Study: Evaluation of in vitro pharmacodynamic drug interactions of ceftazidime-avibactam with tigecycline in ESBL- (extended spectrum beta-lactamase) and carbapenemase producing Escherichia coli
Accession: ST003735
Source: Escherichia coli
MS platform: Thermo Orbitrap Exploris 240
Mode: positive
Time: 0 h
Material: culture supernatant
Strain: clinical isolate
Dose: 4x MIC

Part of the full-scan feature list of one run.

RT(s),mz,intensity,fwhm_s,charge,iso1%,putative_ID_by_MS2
2,122.0809,1.2e7,5,-,-,
3,116.0704,1.8e7,4,-,-,
6,122.0809,1.1e7,18,-,-,
21,116.0704,1.9e7,8,-,-,
26,116.0704,1.7e7,4,-,-,
28,116.0704,1.9e7,11,-,-,
34,116.0704,1.8e7,17,-,-,
38,116.0704,1.8e7,7,-,-,
44,663.4526,1.6e7,9,1,44,
46,326.3777,4.0e7,7,1,22,C22H48N+
49,370.2697,9.4e6,4,1,21,
49,296.2581,7.5e6,6,1,20,
50,271.2014,8.9e6,3,-,-,C14H27N2O3+
51,439.2910,1.0e8,4,1,22,C22H39N4O5+
51,441.3066,6.9e7,4,-,-,
51,211.1439,1.9e7,5,1,12,
51,427.2911,9.2e6,4,-,-,C21H39N4O5+
52,356.2176,1.1e7,7,-,-,C17H30N3O5+
52,197.1282,9.1e6,11,-,-,
55,342.2020,3.3e7,11,-,-,C16H28N3O5+
55,195.1126,9.3e6,15,1,12,C10H15N2O2+
56,275.2074,7.1e6,8,1,13,
60,344.2539,9.1e7,6,-,-,
60,342.2383,8.2e7,6,1,18,
60,100.0755,3.2e7,7,-,-,
60,685.4846,1.5e7,5,1,38,
60,687.5008,1.2e7,5,1,38,
61,671.4692,1.2e7,5,1,38,
62,245.1856,1.6e8,10,1,13,C12H25N2O3+
62,328.2225,6.2e7,10,1,16,
62,279.1699,2.5e7,10,1,17,
62,86.0963,7.3e6,54,-,-,C5H12N+
63,100.0755,3.7e7,5,-,-,
63,316.2226,1.9e7,17,1,17,
66,100.0755,4.3e7,12,-,-,
66,116.0704,1.9e7,6,-,-,
66,122.0809,1.2e7,9,-,-,
74,116.0704,1.9e7,5,-,-,
78,122.0810,1.2e7,3,-,-,
80,122.0809,1.2e7,5,-,-,
82,100.0755,2.4e7,5,-,-,
84,122.0810,1.2e7,15,-,-,
87,116.0704,1.6e7,4,-,-,
88,332.3307,7.8e6,29,1,23,C23H42N [M]+
91,251.1499,6.6e7,21,1,12,
91,100.0755,3.5e7,12,-,-,
92,271.2013,3.4e7,4,1,13,C14H27N2O3+
92,241.1545,1.2e7,4,1,12,C12H21N2O3+
93,257.1857,5.4e7,4,1,13,C13H25N2O3+
93,158.1173,1.3e7,4,1,7,
94,305.1856,1.8e7,4,1,17,
94,227.1389,1.6e7,4,1,11,C11H19N2O3+
94,291.1700,1.5e7,4,1,16,C16H23N2O3+
94,354.2384,1.2e7,5,1,17,C18H32N3O4+
94,172.0425,9.9e6,3,-,-,C7H10NO2S+
94,289.1580,9.2e6,4,1,14,
96,100.0755,3.7e7,4,1,10,
97,116.0704,1.7e7,4,-,-,
100,340.2226,8.5e6,4,1,20,
101,255.1701,3.1e7,3,-,-,C13H23N2O3+
101,321.1804,2.9e7,3,-,-,C17H25N2O4+
101,259.1649,1.5e7,3,1,13,C12H23N2O4+
101,307.1649,1.4e7,3,1,14,C16H23N2O4+
101,386.2281,1.2e7,3,-,-,
101,439.2546,9.6e6,3,-,-,C21H35N4O6+
101,166.0860,7.6e6,54,-,-,C9H12NO2+
101,344.2175,7.4e6,4,1,15,
102,342.2018,1.7e8,4,1,16,C16H28N3O5+
102,356.2176,2.5e7,4,1,18,C17H30N3O5+
102,376.1862,1.8e7,4,1,23,
102,586.3801,1.7e7,5,1,30,
102,118.0861,1.7e7,4,1,5,
102,155.0813,1.4e7,4,-,-,C7H11N2O2+
102,392.2540,1.4e7,3,1,25,
102,374.1740,1.3e7,4,-,-,C16H28N3O5S+
102,199.1075,1.3e7,7,1,11,C9H15N2O3+
102,132.1017,1.2e7,34,-,-,
102,489.3064,1.1e7,4,1,25,C26H41N4O5+
102,277.1178,1.0e7,4,-,-,
102,261.1230,7.2e6,4,1,14,C14H17N2O3+
103,245.0952,2.6e7,4,1,12,
103,181.0969,1.2e7,4,1,9,C9H13N2O2+
103,358.2696,9.6e6,4,1,24,
104,489.2734,7.6e6,4,1,22,
105,328.2226,4.7e7,18,-,-,C16H30N3O4+
106,441.3065,8.2e7,15,1,21,C22H41N4O5+
107,116.0704,1.7e7,4,-,-,
108,385.1965,7.9e6,17,1,22,
110,289.1542,2.5e7,8,1,16,C16H21N2O3+
110,88.1119,8.8e6,4,1,4,
112,245.0951,1.8e7,6,1,10,
113,116.0704,1.9e7,10,-,-,
113,122.0809,1.1e7,21,-,-,
117,485.2599,5.5e7,8,1,23,
117,243.1336,5.3e7,9,1,11,
117,241.1544,1.6e7,9,1,13,C12H21N2O3+
120,122.0809,9.1e6,7,-,-,
122,86.0963,8.2e6,30,-,-,C5H12N+
125,227.1752,1.4e7,11,1,16,C12H23N2O2+
125,122.0810,9.1e6,4,-,-,
126,344.2539,2.5e8,11,1,17,
126,687.5005,5.0e7,7,1,39,
126,116.0704,3.1e7,7,1,5,
126,594.3965,9.0e6,10,1,33,
126,376.2226,7.5e6,10,1,24,
128,685.4847,2.9e7,11,1,38,
128,572.4009,8.6e6,12,1,38,
129,122.0810,8.9e6,6,-,-,
132,342.2382,2.4e8,11,1,17,
132,683.4688,2.6e7,7,1,40,
135,279.1698,1.4e8,9,1,15,
137,371.1808,1.0e7,23,1,21,
138,136.0615,2.2e7,6,1,6,C5H6N5+
143,427.2910,1.6e7,12,1,23,C21H39N4O5+
146,615.3587,9.1e6,11,1,29,
147,245.1856,5.9e8,20,1,13,
147,86.0963,1.7e7,27,-,-,C5H12N+
147,313.1542,1.2e7,8,1,22,
148,122.0809,9.8e6,7,-,-,
149,99.0915,8.5e6,6,1,5,C5H11N2+
150,275.1387,9.7e6,9,1,18,C15H19N2O3+
154,413.2753,2.4e7,12,1,22,C20H37N4O5+
154,330.2382,9.7e6,13,1,17,
155,122.0810,9.1e6,16,-,-,
156,439.2909,7.8e7,24,1,22,C22H39N4O5+
158,137.0456,8.6e6,7,1,6,
161,328.2225,2.2e8,17,1,16,
162,655.4376,1.9e7,13,1,36,
168,369.1653,1.0e7,20,1,19,C17H25N2O7+
169,279.1699,1.6e8,10,1,14,
174,251.1499,2.3e8,49,1,13,
177,471.2445,8.5e6,24,-,-,C21H35N4O8+
178,122.0810,8.8e6,18,-,-,
180,491.2859,1.9e7,14,1,30,C25H39N4O6+
182,265.1543,1.3e8,12,1,14,
182,394.2333,2.7e7,10,1,22,
185,114.0660,2.1e7,6,-,-,
188,104.1068,1.7e7,5,-,-,Choline; C5H14NO [M]+
190,231.1700,1.6e8,71,-,-,ValylIsoleucine; C11H22N2O3 [M+H]+
190,114.0660,2.7e7,5,1,4,
190,122.0809,8.6e6,12,-,-,
192,263.1420,5.8e7,13,1,12,C11H23N2O3S+
192,314.2070,7.5e6,18,1,17,
196,104.1068,4.9e7,7,-,-,Choline; C5H14NO [M]+
196,116.0704,1.7e7,12,-,-,
197,269.1063,3.3e7,21,1,12,C11H17N4O2S+
201,104.1068,7.7e7,10,1,5,Choline; C5H14NO [M]+
203,116.0704,1.7e7,54,-,-,
204,544.3697,1.1e7,26,1,30,
206,104.1068,1.3e8,6,-,-,Choline; C5H14NO [M]+
210,317.2259,1.6e7,20,-,-,
212,104.1068,1.5e8,6,1,5,C5H14NO+
212,631.4378,8.1e6,16,1,31,
213,316.2225,1.0e8,20,-,-,
213,199.1439,1.0e7,18,1,12,C10H19N2O2+
214,231.1699,6.8e8,15,-,-,C11H23N2O3+
216,237.1342,1.2e7,43,-,-,
217,336.1914,2.5e7,15,1,19,
217,546.3855,1.2e7,19,-,-,
218,122.0810,8.7e6,26,1,6,
219,72.0806,1.7e7,20,1,7,
221,231.1699,8.0e8,17,1,12,C11H23N2O3+
221,247.1074,8.8e6,13,1,16,C13H15N2O3+
224,270.1920,2.3e8,13,1,12,C12H24N5O2+
224,235.1185,7.0e7,36,1,11,C11H15N4O2+
224,70.0650,8.7e6,11,-,-,
224,231.1774,7.1e6,24,-,-,
225,130.0973,1.1e7,10,1,7,C5H12N3O+
225,231.1627,7.9e6,11,-,-,
230,122.0810,8.6e6,9,-,-,
233,314.2070,3.5e7,17,1,16,
233,304.1764,1.7e7,12,1,18,
238,326.2070,1.8e7,39,1,18,C16H28N3O4+
239,132.1017,3.8e7,12,-,-,C6H14NO2+
239,122.0810,8.2e6,6,-,-,
244,510.3279,1.2e7,26,-,-,
248,132.1017,5.1e7,8,-,-,C6H14NO2+
248,166.0861,1.3e7,12,-,-,
249,70.0649,8.8e6,9,1,5,
249,265.1543,7.2e7,16,1,15,Valylphenylalanine; C14H20N2O3 [M+H]+
250,229.1465,9.1e6,12,-,-,
251,263.1421,2.9e7,14,1,13,C11H23N2O3S+
251,360.1913,9.9e6,40,1,23,
253,229.1618,1.3e7,25,1,13,
254,229.1483,1.1e7,12,-,-,
254,70.0649,9.7e6,8,1,6,
255,394.2331,1.9e7,16,1,23,
255,230.1514,1.3e7,22,-,-,
255,70.0637,9.9e6,7,1,6,
256,229.1542,1.6e9,23,1,12,
256,622.3798,1.1e7,14,1,43,C31H52N5O8+
257,116.0704,1.4e7,6,-,-,
258,132.1017,6.5e7,6,-,-,C6H14NO2+
260,229.1601,1.1e7,17,-,-,
261,276.1702,1.2e7,13,1,19,C15H22N3O2+
262,86.0962,3.1e7,17,-,-,C5H12N+
263,514.3226,2.6e7,17,1,26,C24H44N5O7+
264,132.1016,9.0e7,7,-,-,
264,560.3642,2.2e7,29,1,30,
264,470.2966,1.4e7,17,1,26,C22H40N5O6+
267,242.1859,1.4e8,10,1,12,C12H24N3O2+
267,573.3959,1.3e7,9,1,28,
270,332.2174,4.6e7,21,1,17,C15H30N3O5+
271,167.0893,8.5e6,8,-,-,
272,231.1124,1.3e7,8,1,15,
273,132.1016,1.5e8,6,-,-,
273,120.0805,3.2e7,7,-,-,C8H10N+
275,116.0704,1.6e7,39,-,-,
275,133.1050,1.1e7,9,-,-,
276,120.0805,6.1e7,4,-,-,C8H10N+
277,295.1646,1.3e8,14,1,15,C15H23N2O4+
278,249.1264,1.5e7,15,1,13,C10H21N2O3S+
281,166.0882,8.3e6,4,-,-,C9H12NO2+
282,120.0805,1.1e8,6,1,0,C8H10N+
284,132.1017,2.7e8,16,1,5,C6H14NO2+
284,594.3486,1.7e7,15,1,38,
284,263.1292,7.3e6,13,1,9,
286,120.0806,1.5e8,3,1,8,C8H10N+
287,166.0860,5.5e8,16,1,10,C9H12NO2+
287,86.0962,9.0e7,12,-,-,C5H12N+
287,172.1061,1.1e7,8,1,5,
287,263.1386,1.0e9,16,1,15,
288,120.0806,1.4e8,10,1,8,C8H10N+
288,70.0638,9.9e6,16,-,-,
289,304.1763,1.8e8,11,1,14,
291,167.0894,3.4e7,5,-,-,
292,86.0963,1.8e8,5,1,6,C5H12N+
293,231.1126,9.7e6,9,1,16,
294,132.1017,6.5e8,9,-,-,C6H14NO2+
297,86.0962,3.0e8,8,1,0,C5H12N+
297,87.0995,1.3e7,4,-,-,
298,256.1765,2.6e8,8,1,10,C11H22N5O2+
299,132.1016,7.7e8,11,1,7,C6H14NO2+
299,86.0963,3.0e8,5,1,0,C5H12N+
301,132.1049,8.8e6,10,-,-,
301,139.1188,7.9e6,16,-,-,
301,86.0962,2.9e8,4,1,6,C5H12N+
301,329.1490,4.2e7,11,1,19,
303,254.1608,3.5e8,11,1,11,C11H20N5O2+
303,86.0962,3.0e8,6,1,6,C5H12N+
303,371.2284,1.1e7,18,1,21,C17H31N4O5+
306,132.1017,4.5e8,6,-,-,C6H14NO2+
306,87.0996,9.6e6,5,-,-,
307,116.0704,1.6e7,12,-,-,
308,86.0962,1.4e8,5,1,5,C5H12N+
308,122.0809,8.4e6,45,-,-,
310,86.0963,9.8e7,4,1,7,C5H12N+
312,260.1424,1.9e7,9,1,14,C11H22N3O2S+
313,116.0704,1.6e7,8,-,-,
314,276.1701,1.2e8,9,1,14,C15H22N3O2+
315,320.1634,3.9e7,9,1,13,C13H26N3O4S+
316,86.0963,9.0e7,4,-,-,C5H12N+
317,132.1017,2.3e8,6,-,-,
317,217.1544,1.0e8,6,-,-,
317,228.1703,3.6e7,11,-,-,C11H22N3O2+
317,129.1021,9.2e6,9,1,7,
317,360.2125,8.0e6,14,1,18,C16H30N3O6+
319,301.1291,1.5e7,20,-,-,C15H17N4O3+
319,411.2598,9.8e6,18,1,23,
319,118.0861,7.7e6,6,-,-,
321,217.1544,1.3e8,6,1,10,
321,166.0860,2.6e7,9,-,-,C9H12NO2+
321,72.0806,8.2e6,17,1,5,
323,374.2281,1.1e7,12,1,18,
323,534.3491,8.7e6,7,1,23,
325,86.0962,1.5e8,5,-,-,C5H12N+
325,139.1188,9.3e6,6,-,-,
326,228.1703,1.1e8,10,1,11,C11H22N3O2+
327,545.3650,3.1e7,6,1,26,
327,532.3333,1.5e7,10,1,28,
327,159.1126,1.1e7,8,1,9,C7H15N2O2+
327,311.1022,9.2e6,8,1,22,C17H15N2O4+
327,132.1017,3.7e8,10,1,0,C6H14NO2+
327,86.0962,1.8e8,8,1,6,C5H12N+
327,318.2018,1.3e8,9,1,14,C14H28N3O5+
327,133.1050,2.4e7,14,1,3,
327,635.3962,2.4e7,7,1,29,
327,356.1577,1.8e7,8,1,15,C14H27KN3O5+
327,187.1075,1.5e7,8,1,9,C8H15N2O3+
327,139.1188,9.8e6,7,-,-,
327,122.0810,8.4e6,9,-,-,
328,312.1914,1.6e7,14,1,15,
328,340.1838,9.3e6,8,1,11,C14H27N3NaO5+
329,543.3493,1.1e7,8,1,33,
330,132.1017,3.6e8,6,-,-,
330,118.0861,5.7e7,8,-,-,
330,415.2546,2.3e7,17,1,22,C19H35N4O6+
332,86.0963,1.1e8,4,1,6,C5H12N+
332,118.0861,5.0e7,5,-,-,
332,166.0860,2.2e7,19,-,-,C9H12NO2+
332,116.0704,1.7e7,24,-,-,
332,122.0810,8.8e6,6,-,-,
334,226.1547,1.2e8,13,1,11,C11H20N3O2+
337,249.1264,5.5e7,7,1,10,C10H20N2O3S [M+H]+
338,122.0809,8.6e6,7,-,-,
339,295.1647,1.3e8,6,1,15,
343,371.2396,3.0e7,8,1,17,
344,254.1608,5.8e7,8,1,10,C11H20N5O2+
345,122.0809,8.5e6,11,-,-,
346,118.0860,2.1e8,9,1,5,
347,235.1649,1.5e7,16,1,11,
348,332.2176,1.3e7,8,1,15,C15H30N3O5+
349,188.0704,1.9e7,8,1,14,
349,205.0970,1.0e7,8,1,13,Tryptophan; C11H12N2O2 [M+H]+
349,70.0649,9.0e6,10,1,3,
351,166.0860,1.6e7,6,-,-,C9H12NO2+
351,532.3333,9.5e6,6,1,26,
352,215.1386,9.9e8,9,1,11,
353,70.0650,8.6e6,11,1,6,
353,215.1333,7.8e6,6,-,-,
354,86.0963,2.0e7,6,-,-,C5H12N+
354,295.1648,8.4e6,7,1,19,
356,281.1492,7.5e7,6,1,13,Tyrosyl-Valine; C14H20N2O4 [M+H]+
356,166.0860,1.4e7,17,-,-,C9H12NO2+
357,86.0962,1.8e7,4,-,-,C5H12N+
357,146.1174,8.7e6,6,1,6,C7H16NO2+
360,564.3052,1.8e7,12,1,25,
362,247.1107,3.1e8,7,1,11,
362,350.1739,1.0e8,8,1,14,
363,596.2772,2.8e7,7,1,27,
365,388.1299,8.3e6,9,1,17,
365,133.0315,5.9e7,7,1,6,C5H9O2S+
365,306.1478,1.5e7,6,1,12,C12H24N3O4S+
365,498.3027,9.1e6,6,1,25,C22H40N7O6+
365,122.0810,8.5e6,18,-,-,
366,635.3421,8.1e6,6,1,29,
366,156.0719,8.0e6,7,-,-,
367,150.0581,2.6e8,12,1,5,Methionine; C5H11NO2S [M+H]+
367,104.0527,2.7e7,12,1,5,C4H10NS+
367,86.0963,1.5e7,5,-,-,C5H12N+
368,286.1757,2.8e8,7,1,14,
368,571.3439,2.8e7,5,1,28,
368,324.1315,9.1e6,6,1,14,
370,489.2368,9.1e6,20,1,23,C21H37N4O7S+
371,203.1387,1.0e8,11,1,9,C9H19N2O3+
371,226.1547,3.0e7,7,-,-,C11H20N3O2+
373,116.0704,1.7e7,16,-,-,
374,295.1760,1.1e7,21,1,16,C14H23N4O3+
374,122.0810,8.8e6,6,-,-,
375,86.0962,1.8e7,23,-,-,C5H12N+
375,374.2281,1.5e7,7,1,18,
377,226.1547,5.0e7,8,1,11,C11H20N3O2+
377,132.1017,3.7e7,15,-,-,
380,116.0704,2.1e7,6,-,-,
381,237.1230,8.6e7,6,1,12,C12H17N2O3+
381,166.0860,2.0e7,20,-,-,
381,279.1334,1.4e7,19,1,17,tyrosyl-proline; C14H18N2O4 [M+H]+
381,286.2121,9.4e6,9,1,16,C14H28N3O3+
382,360.2123,1.2e8,6,1,15,
382,118.0860,3.5e7,11,-,-,
382,342.2018,8.7e6,6,1,21,C16H28N3O5+
385,115.0863,3.1e7,3,-,-,
386,233.1492,2.7e8,11,1,11,C10H21N2O4+
386,72.0806,2.3e7,8,-,-,
386,314.2182,7.2e6,18,1,14,C14H28N5O3+
387,146.0922,1.4e7,5,1,5,4-guanidinobutanoic acid; C5H11N3O2 [M+H]+
389,115.0864,3.8e7,13,1,6,C5H11N2O+
389,392.1846,7.6e6,7,1,19,C16H30N3O6S+
390,70.0650,8.1e6,18,-,-,
390,320.1964,7.1e6,7,1,18,C17H26N3O3+
391,203.1388,4.6e7,6,1,9,C9H19N2O3+
392,72.0806,8.3e7,6,1,3,
392,116.0704,2.0e7,9,-,-,
393,267.1336,2.9e7,7,1,13,C13H19N2O4+
393,394.1969,1.3e7,6,1,20,C19H28N3O6+
393,166.0860,1.1e7,8,-,-,
393,440.2498,1.1e7,7,1,20,C20H34N5O6+
394,101.0595,1.3e7,3,-,-,C5H9O2+
395,72.0806,1.0e8,4,1,5,
396,118.0860,2.8e8,3,1,7,
397,116.0705,3.4e7,5,-,-,
397,100.0755,2.4e7,5,1,4,
398,72.0806,1.3e8,6,-,-,
398,101.0595,4.7e7,5,1,5,C5H9O2+
398,304.1863,1.8e7,7,1,13,
398,122.0809,7.8e6,4,-,-,
399,118.0860,3.5e8,9,1,0,
400,72.0806,1.6e8,6,1,5,
400,295.1760,1.4e7,8,1,14,C14H23N4O3+
401,72.0806,1.8e8,6,1,4,
401,70.0650,2.7e7,4,-,-,
401,358.1968,2.2e7,6,1,16,
401,119.0893,1.9e7,10,1,2,
401,86.0963,1.0e7,6,-,-,C5H12N+
403,116.0704,3.0e8,4,-,-,
403,70.0649,4.0e7,4,-,-,
404,72.0806,1.7e8,4,1,4,
406,70.0649,1.2e8,4,1,5,
408,116.0703,1.1e9,6,-,-,
408,70.0649,1.5e8,8,1,5,
409,497.2709,2.1e7,8,1,25,
412,70.0649,1.8e8,8,1,4,
412,117.0736,7.4e7,11,1,2,
412,116.0675,1.4e7,7,1,5,
413,281.1491,5.6e7,7,1,16,Val-Tyr; C14H20N2O4 [M+H]+
413,343.1971,1.8e7,7,1,16,C15H27N4O5+
413,382.1943,1.2e7,7,1,17,C16H29N3NaO6+
413,71.0683,7.8e6,4,-,-,
414,360.2124,1.8e8,6,1,15,
414,719.4172,1.7e7,4,1,44,C32H59N6O12+
